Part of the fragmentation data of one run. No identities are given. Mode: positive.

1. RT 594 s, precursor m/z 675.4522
<peaks>
(157.1213,6)
(675.4503,100)
</peaks>

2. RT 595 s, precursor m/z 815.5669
<peaks>
(99.0803,2)
(117.0936,3)
(157.1019,2)
(157.1243,2)
(175.1315,3)
(186.1241,1)
(233.1734,2)
(331.2097,1)
(389.2539,2)
(447.3018,2)
(505.3393,4)
(563.3685,2)
(564.3790,2)
(621.4138,4)
(679.4602,1)
(737.5070,2)
(785.5191,1)
(786.0146,1)
(786.5187,1)
(795.5379,2)
(814.0388,1)
(815.5612,100)
</peaks>

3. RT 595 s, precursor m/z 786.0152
<peaks>
(87.0446,9)
(117.0904,2)
(203.1283,2)
(417.2557,2)
(762.5132,3)
(763.0234,2)
(783.1904,4)
(783.5447,9)
(783.8738,11)
(784.0381,2)
(784.2055,7)
(786.0186,100)
</peaks>

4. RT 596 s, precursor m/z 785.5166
<peaks>
(87.0454,12)
(145.0861,2)
(203.1283,3)
(261.1701,2)
(438.2954,1)
(563.3714,1)
(621.4141,2)
(762.5073,2)
(763.0298,3)
(782.1989,4)
(783.1895,4)
(783.5425,8)
(783.8774,12)
(785.5157,100)
</peaks>

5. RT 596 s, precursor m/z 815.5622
<peaks>
(99.0827,1)
(117.0909,5)
(157.1029,2)
(175.1342,3)
(186.1237,3)
(233.1806,1)
(273.1875,1)
(291.2189,1)
(389.2482,2)
(447.2956,2)
(505.3353,3)
(563.3759,2)
(621.4196,3)
(679.4664,3)
(737.4927,1)
(785.5164,1)
(786.0190,2)
(795.5513,2)
(815.5609,100)
</peaks>

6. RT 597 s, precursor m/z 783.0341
<peaks>
(87.0436,100)
(203.1279,51)
(229.1441,21)
(301.0603,21)
(357.0711,23)
(467.3098,24)
(781.1850,71)
</peaks>

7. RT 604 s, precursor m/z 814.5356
<peaks>
(87.0441,5)
(200.1242,4)
(203.1269,4)
(226.9510,2)
(505.3389,2)
(621.4182,2)
(737.4923,2)
(792.0352,2)
(812.0628,2)
(814.5352,100)
</peaks>

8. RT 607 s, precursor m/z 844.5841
<peaks>
(87.0449,3)
(99.0822,1)
(117.0927,3)
(175.1334,3)
(186.1251,3)
(215.1459,3)
(233.1762,1)
(244.1642,1)
(302.2050,1)
(389.2464,1)
(447.2929,2)
(505.3318,3)
(506.3425,2)
(563.3781,3)
(564.3867,1)
(621.4183,4)
(622.4275,1)
(679.4539,2)
(680.4674,1)
(737.5096,3)
(738.4891,1)
(795.5475,2)
(842.1129,2)
(844.5825,100)
</peaks>

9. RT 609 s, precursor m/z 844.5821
<peaks>
(87.0459,1)
(99.0796,2)
(117.0906,3)
(157.1236,2)
(175.1327,3)
(186.1247,1)
(313.1985,2)
(389.2527,2)
(447.2916,4)
(448.3018,1)
(505.3358,4)
(563.3737,4)
(621.4230,5)
(622.4225,2)
(679.4644,4)
(680.4672,2)
(737.5037,2)
(795.5377,2)
(841.2357,1)
(841.5749,1)
(841.9221,1)
(842.5884,2)
(844.5817,100)
</peaks>

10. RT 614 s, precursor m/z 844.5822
<peaks>
(87.0440,6)
(117.0896,3)
(186.1253,3)
(200.1225,2)
(203.1288,3)
(447.2915,4)
(505.3386,4)
(621.4219,4)
(622.4241,3)
(679.4528,3)
(795.5394,3)
(820.5686,3)
(841.5705,10)
(841.9094,3)
(842.2555,4)
(844.5756,100)
</peaks>

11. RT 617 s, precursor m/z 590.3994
<peaks>
(80.9478,3)
(158.9649,3)
(162.9984,2)
(216.9240,5)
(218.9212,3)
(226.9487,4)
(320.8600,3)
(380.2416,3)
(389.2527,3)
(447.2859,3)
(563.3632,4)
(587.4001,2)
(587.5471,100)
(588.4062,4)
(588.5514,45)
(588.8912,5)
(590.4000,84)
</peaks>

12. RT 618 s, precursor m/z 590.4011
<peaks>
(80.9490,3)
(158.9648,4)
(216.9258,4)
(226.9525,2)
(447.3029,3)
(467.3066,3)
(505.3382,2)
(563.3842,3)
(587.4102,2)
(587.4565,3)
(587.5474,85)
(588.3694,3)
(588.4073,4)
(588.5505,42)
(588.8954,2)
(590.3998,100)
</peaks>

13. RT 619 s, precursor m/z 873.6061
<peaks>
(87.0450,2)
(99.0817,2)
(117.0903,2)
(157.1060,2)
(157.1237,3)
(175.1305,2)
(186.1229,3)
(215.1451,2)
(216.9238,1)
(244.1618,1)
(273.1911,2)
(389.2495,2)
(447.2865,4)
(505.3420,2)
(506.3417,1)
(563.3745,3)
(621.4056,3)
(679.4591,3)
(737.4948,4)
(738.5165,1)
(795.5412,3)
(844.0670,2)
(873.6018,100)
</peaks>

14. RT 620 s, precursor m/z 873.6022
<peaks>
(87.0443,4)
(99.0809,2)
(115.0736,2)
(117.0921,3)
(157.1057,2)
(175.1354,2)
(215.1461,2)
(226.9510,3)
(233.1777,3)
(331.2124,1)
(389.2503,3)
(390.2527,2)
(447.2929,5)
(505.3364,4)
(506.3334,2)
(563.3738,2)
(564.3787,2)
(621.4213,3)
(679.4486,4)
(680.4646,2)
(737.4963,2)
(738.5074,3)
(795.5367,3)
(796.5468,2)
(871.1112,3)
(873.6015,100)
</peaks>

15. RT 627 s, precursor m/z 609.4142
<peaks>
(117.0870,5)
(158.9631,5)
(362.8297,5)
(380.2474,4)
(402.8185,3)
(563.3749,3)
(609.4133,100)
</peaks>

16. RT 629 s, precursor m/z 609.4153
<peaks>
(117.0916,3)
(158.9657,3)
(175.0323,1)
(175.1339,2)
(226.9503,2)
(351.2241,3)
(389.2490,4)
(409.2672,2)
(430.8207,1)
(447.2990,4)
(467.3120,3)
(505.3244,3)
(563.3742,3)
(609.4135,100)
</peaks>

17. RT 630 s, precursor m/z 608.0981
<peaks>
(87.0448,49)
(90.9783,40)
(117.0926,38)
(186.1258,61)
(216.9192,41)
(226.9523,55)
(313.1951,39)
(331.2049,60)
(371.2384,48)
(380.2376,56)
(389.2514,89)
(409.2698,51)
(409.7792,37)
(438.2910,57)
(439.2839,36)
(447.2907,100)
(467.3094,70)
(467.8123,63)
(496.3374,61)
(505.3415,60)
(563.3748,86)
(605.3815,42)
(605.4253,40)
</peaks>

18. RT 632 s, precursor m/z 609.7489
<peaks>
(81.0327,1)
(87.0455,1)
(117.0888,2)
(157.1016,1)
(158.9640,2)
(175.1353,1)
(186.1276,2)
(313.1959,1)
(322.2073,1)
(331.2087,1)
(371.2413,2)
(380.7368,1)
(389.2493,2)
(438.2856,2)
(447.2932,5)
(467.3046,1)
(467.8167,1)
(505.3350,4)
(506.3315,1)
(525.3545,1)
(554.3683,1)
(563.3779,3)
(609.7487,100)
</peaks>

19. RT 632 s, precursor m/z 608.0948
<peaks>
(129.9861,30)
(158.9647,52)
(175.1348,37)
(186.1202,31)
(200.9524,22)
(226.9547,27)
(233.1705,22)
(255.1558,32)
(265.9633,27)
(313.1937,31)
(351.2204,28)
(371.2411,49)
(389.2501,69)
(390.2529,31)
(400.2705,26)
(409.2688,30)
(438.2921,55)
(447.2983,100)
(467.8118,32)
(505.3344,57)
(563.3848,54)
(564.3751,23)
(605.3976,29)
(606.4293,25)
</peaks>

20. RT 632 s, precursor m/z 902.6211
<peaks>
(87.0431,2)
(99.0809,3)
(117.0929,5)
(157.1030,3)
(157.1246,4)
(175.1310,3)
(186.1239,2)
(226.9484,6)
(229.1432,2)
(261.1693,2)
(331.2302,2)
(362.9250,3)
(389.2483,3)
(447.2932,4)
(505.3365,5)
(563.3688,4)
(619.4082,2)
(621.4146,3)
(679.4646,5)
(737.5002,4)
(738.4926,2)
(795.5406,2)
(900.1320,2)
(902.6212,100)
</peaks>

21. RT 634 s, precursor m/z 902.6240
<peaks>
(87.0434,4)
(117.0903,2)
(118.0956,2)
(157.1041,2)
(158.9663,2)
(203.1197,2)
(226.9494,7)
(233.1775,2)
(389.2511,2)
(447.2914,2)
(505.3373,3)
(563.3833,4)
(621.4201,4)
(622.4219,2)
(679.4585,5)
(737.5134,3)
(795.5477,3)
(853.5729,2)
(902.6241,100)
</peaks>

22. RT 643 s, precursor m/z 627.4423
<peaks>
(90.9774,84)
(117.0914,34)
(158.9643,39)
(186.1246,29)
(216.9213,39)
(218.9158,27)
(226.9506,76)
(273.1687,27)
(331.2137,29)
(342.2255,29)
(351.2267,38)
(380.2484,59)
(389.2496,49)
(409.2682,72)
(438.2929,99)
(438.7881,51)
(447.2964,100)
(467.3119,50)
(496.3267,41)
(496.8246,40)
(505.3322,96)
(525.3507,32)
(525.8527,43)
(563.3796,74)
(621.4202,92)
(622.4211,46)
(624.0227,35)
(625.4003,32)
</peaks>

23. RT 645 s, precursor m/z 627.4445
<peaks>
(117.0920,33)
(157.1041,44)
(158.9644,33)
(216.9225,75)
(226.9523,81)
(313.1985,62)
(331.2143,33)
(351.2292,35)
(379.2383,33)
(380.2443,74)
(389.2511,95)
(409.2704,98)
(409.7682,48)
(438.2879,69)
(438.7953,62)
(447.2955,100)
(467.3119,72)
(467.8134,46)
(496.3305,38)
(496.8185,30)
(505.3356,93)
(563.3762,86)
(621.4153,82)
(622.4207,33)
(624.0256,32)
</peaks>

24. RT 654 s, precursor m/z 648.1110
<peaks>
(90.9767,3)
(117.0905,5)
(158.9642,6)
(226.9518,10)
(243.9413,2)
(313.1997,2)
(322.2126,2)
(330.8813,3)
(351.2268,3)
(371.2424,2)
(380.2425,2)
(380.7487,3)
(389.2531,3)
(438.2892,4)
(447.2904,4)
(467.3086,3)
(496.3356,3)
(505.3336,5)
(563.3708,4)
(621.4131,3)
(628.7651,4)
(629.1010,4)
(629.4371,6)
(646.4371,4)
(648.1100,100)
</peaks>

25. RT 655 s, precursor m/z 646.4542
<peaks>
(90.9758,30)
(158.9637,65)
(226.9543,100)
(233.1776,25)
(371.2392,29)
(389.2479,45)
(409.2690,54)
(438.2881,34)
(447.2858,57)
(467.3117,32)
(505.3366,60)
(563.3785,36)
(583.3911,25)
</peaks>

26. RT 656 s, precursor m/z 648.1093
<peaks>
(87.0454,2)
(117.0919,3)
(158.9662,3)
(175.1324,2)
(186.1259,2)
(226.9515,5)
(243.9426,2)
(306.8966,2)
(308.9080,2)
(389.2500,5)
(409.2701,4)
(409.7693,2)
(438.2921,5)
(438.7882,2)
(447.2974,5)
(448.3054,2)
(467.3042,2)
(496.3367,2)
(505.3318,4)
(506.3343,2)
(563.3783,3)
(583.3946,2)
(621.4217,3)
(628.7569,3)
(629.1042,3)
(646.4265,5)
(648.1063,100)
</peaks>

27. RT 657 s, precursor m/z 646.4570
<peaks>
(90.9777,57)
(99.0813,35)
(117.0894,75)
(157.1026,28)
(158.9645,77)
(226.9541,57)
(351.2285,32)
(371.2429,45)
(380.2478,90)
(389.2498,94)
(400.2558,30)
(409.2702,85)
(438.2921,66)
(447.2914,88)
(466.8156,32)
(467.3126,40)
(496.3315,100)
(505.3363,79)
(506.3287,37)
(545.3632,26)
(554.3771,36)
(563.3727,83)
(621.4208,48)
(632.4222,31)
</peaks>

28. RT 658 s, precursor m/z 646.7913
<peaks>
(90.9770,28)
(117.0924,85)
(158.9644,47)
(175.1305,39)
(186.1265,42)
(226.9529,61)
(313.1988,28)
(331.2094,27)
(371.2418,29)
(380.2439,57)
(380.7424,25)
(389.2473,46)
(409.2668,37)
(409.7735,53)
(438.2937,43)
(447.2954,100)
(448.2963,31)
(467.3132,60)
(496.3304,40)
(505.3353,73)
(506.3343,35)
(525.3516,49)
(563.3732,66)
(621.4224,88)
(622.4171,35)
</peaks>

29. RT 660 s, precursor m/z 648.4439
<peaks>
(117.0916,2)
(158.9629,1)
(186.1252,2)
(226.9528,1)
(313.1965,1)
(331.2157,1)
(342.2188,1)
(351.2242,1)
(371.2413,2)
(380.2463,2)
(389.2535,3)
(409.2652,3)
(409.7701,1)
(438.2863,3)
(438.7907,1)
(447.2929,6)
(448.2947,1)
(467.3092,2)
(467.8156,1)
(496.3275,2)
(505.3344,3)
(506.3470,1)
(525.8538,1)
(563.3757,3)
(621.4165,2)
(622.4224,1)
(646.4223,1)
(648.4425,100)
</peaks>

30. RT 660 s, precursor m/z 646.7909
<peaks>
(117.0919,66)
(157.1233,31)
(158.9625,37)
(175.1332,33)
(186.1269,51)
(226.9509,43)
(331.2091,47)
(342.2184,35)
(351.2290,58)
(371.2411,46)
(380.2461,64)
(380.7430,28)
(389.2529,81)
(390.2495,29)
(409.2592,41)
(409.7690,43)
(438.2906,100)
(438.7885,34)
(447.2929,99)
(467.3125,61)
(467.8138,34)
(496.3337,69)
(497.3355,29)
(505.3330,91)
(525.3464,45)
(563.3752,76)
(621.4163,87)
(622.4218,36)
</peaks>

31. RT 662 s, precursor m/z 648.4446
<peaks>
(117.0934,2)
(157.1023,1)
(158.9638,1)
(175.1323,1)
(226.9522,1)
(233.1739,1)
(313.1982,2)
(331.2096,1)
(342.2234,1)
(351.2273,2)
(380.2486,2)
(389.2503,4)
(409.2678,3)
(409.7727,2)
(429.2861,1)
(438.2889,3)
(438.7945,1)
(447.2953,4)
(467.3129,3)
(467.8089,2)
(496.3332,2)
(496.8333,1)
(505.3336,3)
(506.3446,1)
(563.3759,3)
(621.4203,3)
(622.4229,1)
(648.4440,100)
</peaks>

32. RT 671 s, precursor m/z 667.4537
<peaks>
(87.0465,3)
(90.9769,7)
(99.0830,2)
(117.0923,4)
(158.9652,25)
(226.9146,2)
(226.9505,44)
(227.9538,3)
(255.1566,3)
(265.9684,3)
(331.2116,3)
(371.2337,3)
(380.2404,3)
(389.2517,3)
(409.7693,3)
(447.2957,3)
(467.8097,4)
(503.3204,3)
(563.3770,5)
(621.4160,6)
(622.4375,2)
(648.1113,18)
(648.4378,12)
(648.7767,8)
(649.1120,5)
(651.4292,4)
(664.4310,2)
(667.4548,100)
</peaks>

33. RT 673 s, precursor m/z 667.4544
<peaks>
(87.0445,2)
(90.9780,4)
(158.9642,15)
(175.1331,2)
(226.9507,17)
(227.9551,2)
(294.9336,2)
(351.2307,2)
(352.8377,1)
(380.2527,2)
(389.2585,2)
(409.2649,4)
(409.7681,3)
(438.2879,3)
(447.2971,4)
(467.3050,3)
(496.3329,2)
(496.8374,2)
(505.3299,3)
(506.3388,2)
(525.3719,2)
(563.3804,3)
(621.4188,3)
(648.1090,7)
(648.4467,7)
(648.7706,2)
(649.1167,2)
(667.4564,100)
</peaks>

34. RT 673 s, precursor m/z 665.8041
<peaks>
(90.9772,30)
(117.0906,18)
(158.9633,53)
(186.1253,17)
(226.9510,100)
(233.1734,10)
(294.9410,10)
(371.2408,11)
(389.2517,22)
(400.2610,11)
(409.2646,20)
(438.2912,30)
(439.2149,11)
(447.2973,23)
(467.3036,11)
(467.8113,20)
(495.2686,12)
(496.3314,16)
(496.8370,10)
(505.3325,13)
(551.3228,25)
(563.3762,24)
(607.3975,14)
(621.4198,16)
(648.1188,12)
(648.4349,11)
(663.1920,15)
(663.4313,17)
</peaks>

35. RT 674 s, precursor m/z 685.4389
<peaks>
(90.9784,4)
(107.9680,4)
(158.9664,6)
(226.9510,13)
(243.9440,6)
(667.4572,13)
(667.7930,9)
(682.1257,5)
(682.4668,10)
(682.8032,4)
(685.4372,100)
</peaks>

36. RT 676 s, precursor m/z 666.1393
<peaks>
(99.0809,17)
(117.0921,14)
(158.9643,38)
(186.1229,14)
(226.9518,100)
(233.1786,12)
(351.2274,14)
(380.2400,17)
(380.7484,17)
(389.2506,35)
(409.2682,23)
(409.7690,15)
(438.2857,29)
(438.7872,11)
(447.2939,50)
(467.3109,30)
(467.8108,13)
(496.3320,32)
(496.8305,14)
(505.3333,26)
(525.3516,20)
(563.3773,30)
(564.3765,12)
(583.3978,11)
(621.4207,35)
(648.1087,19)
(663.4438,13)
(664.4265,12)
</peaks>

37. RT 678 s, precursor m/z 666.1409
<peaks>
(90.9782,18)
(117.0909,40)
(158.9642,50)
(186.1237,32)
(226.9522,100)
(313.1996,21)
(351.2284,19)
(380.2458,38)
(380.7480,19)
(389.2503,42)
(409.2691,59)
(409.7741,19)
(438.2860,53)
(438.7925,22)
(447.2907,55)
(448.3004,25)
(467.3106,36)
(467.8112,32)
(496.3368,35)
(496.8346,16)
(505.3338,37)
(506.3409,16)
(525.3538,24)
(525.8530,19)
(563.3757,49)
(612.9200,16)
(621.4170,29)
(663.4332,15)
</peaks>

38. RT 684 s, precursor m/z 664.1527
<peaks>
(117.0918,42)
(157.1031,29)
(158.9624,31)
(175.1305,25)
(186.1234,25)
(226.9503,84)
(313.1992,26)
(331.2100,23)
(371.2405,28)
(380.2477,51)
(380.7437,28)
(389.2544,63)
(409.2701,55)
(409.7705,39)
(438.2890,64)
(438.7876,31)
(447.2917,100)
(467.3083,46)
(467.8081,35)
(496.3313,64)
(505.3359,81)
(506.3401,28)
(525.3529,23)
(525.8538,23)
(554.8720,24)
(563.3792,48)
(621.4194,65)
(622.4219,23)
</peaks>

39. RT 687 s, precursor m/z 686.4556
<peaks>
(87.0462,13)
(90.9755,5)
(158.9647,16)
(226.9488,22)
(342.2199,7)
(475.2827,5)
(621.4199,6)
(667.4570,41)
(667.6522,5)
(667.7928,62)
(668.1188,42)
(668.4528,16)
(668.8007,5)
(671.1374,8)
(679.4644,8)
(683.9645,5)
(684.4534,7)
(686.4577,100)
</peaks>

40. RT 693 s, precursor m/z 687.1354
<peaks>
(117.0912,3)
(175.1353,3)
(186.1243,2)
(226.9526,5)
(233.1723,2)
(313.1937,2)
(351.2260,2)
(371.2448,2)
(380.2464,4)
(389.2478,3)
(409.2690,3)
(409.7690,3)
(438.2948,5)
(438.7923,2)
(447.2931,3)
(467.3143,2)
(467.8093,2)
(496.3315,2)
(505.3329,4)
(554.3704,2)
(563.3769,2)
(621.4161,3)
(667.4562,9)
(667.7899,9)
(668.1260,5)
(668.4539,2)
(679.4615,4)
(687.1374,100)
</peaks>

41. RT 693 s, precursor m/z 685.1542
<peaks>
(117.0909,46)
(158.9642,82)
(175.1313,73)
(177.1180,31)
(186.1246,31)
(226.9508,91)
(243.9438,66)
(313.2010,31)
(331.2073,32)
(351.2235,39)
(371.2425,43)
(380.2503,49)
(389.2477,44)
(409.2674,100)
(409.7680,77)
(438.2889,95)
(438.7918,52)
(447.2981,72)
(467.3143,75)
(496.3286,43)
(496.8293,63)
(505.3286,49)
(563.3962,37)
(583.3970,51)
(621.4285,33)
(667.4568,88)
(667.7826,45)
(679.4626,90)
</peaks>

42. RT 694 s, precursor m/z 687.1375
<peaks>
(87.0465,2)
(115.0760,2)
(117.0912,2)
(158.9638,2)
(226.9506,2)
(313.1993,2)
(351.2234,2)
(380.2459,2)
(389.2493,3)
(409.2670,5)
(429.2828,1)
(438.2870,3)
(438.7939,2)
(447.2956,3)
(467.3038,2)
(496.3279,3)
(496.8320,2)
(505.3279,3)
(525.3483,3)
(554.3708,2)
(563.3826,2)
(621.4167,4)
(667.4570,4)
(667.7928,4)
(668.1221,3)
(679.4644,4)
(680.4615,1)
(687.1385,100)
</peaks>

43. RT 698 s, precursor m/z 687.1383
<peaks>
(117.0914,2)
(157.1062,1)
(175.1336,2)
(186.1228,1)
(226.9504,1)
(351.2264,2)
(371.2409,1)
(380.2462,3)
(389.2517,3)
(409.2670,3)
(409.7701,2)
(438.2885,3)
(438.7921,2)
(447.2925,4)
(467.3107,4)
(467.8120,2)
(496.3331,2)
(496.8316,2)
(505.3362,3)
(525.3529,1)
(554.3792,1)
(563.3770,3)
(583.3945,1)
(621.4202,3)
(667.4569,2)
(679.4584,3)
(680.4614,1)
(687.1383,100)
</peaks>

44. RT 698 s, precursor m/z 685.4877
<peaks>
(117.0921,56)
(157.1073,38)
(175.1329,44)
(186.1256,41)
(226.9534,37)
(233.1749,31)
(351.2243,39)
(371.2456,47)
(380.2485,64)
(380.7421,29)
(389.2505,83)
(409.2676,88)
(409.7660,40)
(438.2903,89)
(438.7897,62)
(447.2906,87)
(448.2938,36)
(467.3120,84)
(496.3281,62)
(496.8323,30)
(505.3351,100)
(525.3457,48)
(525.8543,40)
(554.3735,33)
(563.3736,75)
(621.4193,76)
(622.4188,29)
(679.4603,89)
</peaks>

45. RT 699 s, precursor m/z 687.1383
<peaks>
(117.0911,3)
(157.1212,1)
(175.1346,1)
(186.1240,1)
(331.2098,1)
(371.2391,1)
(380.2467,3)
(389.2519,2)
(409.2666,4)
(409.7637,1)
(438.2883,4)
(438.7917,2)
(447.2926,3)
(467.3089,4)
(467.8124,1)
(496.3253,2)
(496.8288,1)
(505.3342,2)
(525.3497,1)
(563.3769,3)
(621.4163,2)
(622.4258,1)
(667.4603,2)
(667.7912,1)
(679.4618,4)
(680.4672,1)
(685.4574,1)
(687.1383,100)
</peaks>

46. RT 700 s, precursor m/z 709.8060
<peaks>
(162.9990,7)
(226.9477,8)
(298.9756,4)
(686.8029,91)
(687.1367,100)
(687.2093,5)
(687.4152,5)
(687.4734,65)
(687.8101,34)
(688.1404,7)
(688.4645,6)
(706.1362,15)
(706.4719,21)
(706.7526,4)
(706.7965,8)
(707.1456,6)
(707.4693,6)
</peaks>

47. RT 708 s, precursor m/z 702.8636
<peaks>
(87.0441,4)
(158.9649,29)
(197.1163,4)
(200.1208,4)
(203.1282,8)
(226.9515,100)
(227.9584,4)
(230.9882,4)
(294.9364,9)
(362.9283,11)
(430.9098,10)
(505.3339,4)
(690.4666,9)
(690.8080,4)
(699.4656,8)
(699.7178,5)
(699.9670,6)
</peaks>

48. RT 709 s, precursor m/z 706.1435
<peaks>
(87.0455,8)
(90.9771,9)
(129.9884,5)
(158.9646,24)
(226.9513,55)
(230.9836,5)
(351.2254,4)
(362.9194,6)
(409.2677,6)
(438.2831,4)
(447.2910,5)
(467.3143,4)
(505.3360,5)
(525.3472,4)
(679.4570,6)
(686.8059,59)
(687.1367,60)
(687.4699,39)
(687.8108,16)
(688.1359,8)
(690.1210,4)
(704.4705,4)
(706.1483,100)
</peaks>

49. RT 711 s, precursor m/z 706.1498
<peaks>
(90.9763,5)
(117.0904,3)
(129.9868,3)
(158.9638,14)
(163.0040,3)
(186.1251,2)
(226.9517,46)
(265.9613,5)
(294.9376,5)
(298.9682,3)
(362.9237,5)
(371.2424,3)
(389.2492,3)
(409.2660,6)
(409.7629,3)
(438.2907,4)
(438.7860,4)
(447.2917,6)
(467.3003,2)
(496.3345,7)
(525.8568,5)
(686.8045,31)
(687.1389,32)
(687.4761,21)
(687.8064,8)
(690.1390,4)
(704.4655,5)
(706.1505,100)
</peaks>

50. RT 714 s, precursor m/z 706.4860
<peaks>
(90.9775,3)
(117.0946,2)
(158.9655,5)
(175.1326,2)
(186.1252,2)
(226.9532,19)
(233.1776,2)
(298.9724,3)
(380.2473,4)
(389.2522,2)
(409.2688,3)
(409.7702,2)
(438.2924,4)
(447.2917,3)
(467.3109,3)
(496.3340,3)
(505.3363,2)
(525.3513,3)
(563.3802,3)
(621.4154,2)
(679.4601,3)
(686.8029,10)
(687.1388,9)
(687.4763,5)
(687.8020,4)
(704.4663,2)
(704.9800,2)
(706.4852,100)
</peaks>

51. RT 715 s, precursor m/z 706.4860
<peaks>
(117.0909,2)
(158.9646,2)
(162.9998,1)
(175.1330,2)
(226.9517,10)
(342.2222,2)
(351.2231,2)
(380.2516,2)
(389.2522,2)
(409.2690,4)
(409.7688,2)
(438.2826,2)
(438.7949,2)
(447.2883,3)
(467.3116,2)
(467.8136,2)
(496.3365,3)
(505.3352,3)
(525.3508,2)
(563.3755,2)
(621.4190,2)
(679.4573,4)
(686.8087,7)
(687.1376,7)
(687.4800,4)
(687.8151,2)
(704.9669,2)
(706.4869,100)
</peaks>

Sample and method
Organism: Mus musculus
Acquired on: maXis
Preparation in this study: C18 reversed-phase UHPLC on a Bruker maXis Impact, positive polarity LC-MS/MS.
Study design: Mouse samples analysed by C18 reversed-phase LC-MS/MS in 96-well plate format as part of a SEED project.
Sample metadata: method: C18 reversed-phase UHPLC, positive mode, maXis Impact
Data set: SEED - select analysis files
MassIVE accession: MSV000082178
